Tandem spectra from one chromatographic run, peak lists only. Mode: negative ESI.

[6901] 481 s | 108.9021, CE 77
73.113 17
78.786 23
108.902 100

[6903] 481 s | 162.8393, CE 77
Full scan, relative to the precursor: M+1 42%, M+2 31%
45.977 1
118.993 2
162.840 100

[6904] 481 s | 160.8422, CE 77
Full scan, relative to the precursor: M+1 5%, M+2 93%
83.579 3
160.842 100

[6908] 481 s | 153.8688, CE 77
48.000 100
98.887 7
142.960 6
153.869 97

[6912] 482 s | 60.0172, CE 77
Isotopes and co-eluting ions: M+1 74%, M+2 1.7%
60.017 100

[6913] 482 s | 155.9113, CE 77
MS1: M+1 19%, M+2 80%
57.976 100
74.890 35
77.008 40
79.892 32
109.133 32
118.013 32

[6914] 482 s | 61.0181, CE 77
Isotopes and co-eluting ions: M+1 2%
47.965 1
61.018 100

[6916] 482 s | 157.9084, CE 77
56.918 13
57.976 18
59.014 100
60.017 93
105.854 16
129.958 14

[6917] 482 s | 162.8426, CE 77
52.703 18
57.112 15
61.988 100
116.763 16
134.769 18

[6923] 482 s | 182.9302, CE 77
43.704 87
46.516 100
47.256 89
59.932 98
66.133 87
77.845 92
118.053 97
133.554 90

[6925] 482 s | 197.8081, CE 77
51.019 88
61.093 93
94.085 100
179.984 83

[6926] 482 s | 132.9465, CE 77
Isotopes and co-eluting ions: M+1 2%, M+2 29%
51.525 17
51.832 17
52.396 19
55.526 20
59.014 100

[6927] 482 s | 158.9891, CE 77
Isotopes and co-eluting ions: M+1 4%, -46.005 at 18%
59.014 100
61.018 6

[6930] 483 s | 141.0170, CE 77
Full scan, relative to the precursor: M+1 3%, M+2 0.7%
59.014 100

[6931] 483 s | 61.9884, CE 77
45.994 8
61.988 100

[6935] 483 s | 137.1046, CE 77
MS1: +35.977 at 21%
46.751 5
51.806 5
58.615 5
65.246 5
71.122 5
81.589 4
120.718 4
137.105 100

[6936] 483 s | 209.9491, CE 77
74.276 89
81.637 100
92.719 93

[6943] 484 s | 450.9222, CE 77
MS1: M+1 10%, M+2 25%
59.014 100
156.991 35

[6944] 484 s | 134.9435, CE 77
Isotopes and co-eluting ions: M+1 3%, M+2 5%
59.014 100
92.026 97
124.110 32

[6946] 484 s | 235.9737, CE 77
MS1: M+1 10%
59.014 100
63.456 8
66.949 7
70.214 7
74.141 7
101.438 8
201.606 11

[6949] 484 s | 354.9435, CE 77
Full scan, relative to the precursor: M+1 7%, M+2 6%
59.014 100
156.991 10
158.989 4

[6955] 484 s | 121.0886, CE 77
53.241 7
53.647 7
70.303 6
79.283 6
89.147 7
121.089 100

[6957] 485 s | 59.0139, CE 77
43.390 24
59.014 100

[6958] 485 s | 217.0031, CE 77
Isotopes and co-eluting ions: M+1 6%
59.014 100
174.993 26
217.004 9

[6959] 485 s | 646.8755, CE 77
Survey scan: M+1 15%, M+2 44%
156.991 100

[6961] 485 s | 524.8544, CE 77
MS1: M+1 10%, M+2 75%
59.014 30
74.109 13
132.946 100
200.127 14
385.900 13

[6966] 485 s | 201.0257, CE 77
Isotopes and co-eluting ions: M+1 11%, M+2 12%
59.014 100
157.036 7
201.025 7

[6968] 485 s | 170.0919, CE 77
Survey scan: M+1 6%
72.009 63
148.878 12
153.066 100
170.093 83

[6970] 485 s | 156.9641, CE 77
59.014 100

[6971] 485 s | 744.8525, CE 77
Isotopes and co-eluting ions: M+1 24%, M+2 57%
156.991 100
183.061 3
183.911 3

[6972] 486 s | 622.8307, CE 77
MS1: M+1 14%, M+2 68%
120.570 9
120.839 7
132.946 100
156.992 18
181.473 8

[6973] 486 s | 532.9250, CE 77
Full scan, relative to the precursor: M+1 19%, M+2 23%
59.011 17
59.014 100
141.017 92
372.226 15
454.677 15

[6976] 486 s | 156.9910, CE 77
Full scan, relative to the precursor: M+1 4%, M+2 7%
59.014 100

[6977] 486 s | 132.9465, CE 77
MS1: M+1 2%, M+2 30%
59.014 100
86.488 10

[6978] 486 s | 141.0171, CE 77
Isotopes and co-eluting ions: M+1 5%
59.014 100

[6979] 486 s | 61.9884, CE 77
45.994 7
61.988 100

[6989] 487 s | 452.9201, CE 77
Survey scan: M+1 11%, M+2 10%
52.056 15
59.014 100
60.017 24
61.989 61
80.099 15
179.216 14
202.125 16
395.191 14

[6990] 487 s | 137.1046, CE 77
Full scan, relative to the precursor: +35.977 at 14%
63.251 5
112.851 5
137.105 100

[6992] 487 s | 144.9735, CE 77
44.998 100
45.482 15
46.265 15
47.512 16
59.014 65
59.123 15
69.482 18
83.050 22
88.465 17
135.441 15

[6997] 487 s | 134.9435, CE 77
59.014 100
92.026 41
110.080 24

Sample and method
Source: Escherichia coli
Instrument: Thermo Orbitrap Exploris 240
Material: bacterial cell pellet
Treatment: untreated growth control
Time: 0 h
Strain: clinical isolate
Data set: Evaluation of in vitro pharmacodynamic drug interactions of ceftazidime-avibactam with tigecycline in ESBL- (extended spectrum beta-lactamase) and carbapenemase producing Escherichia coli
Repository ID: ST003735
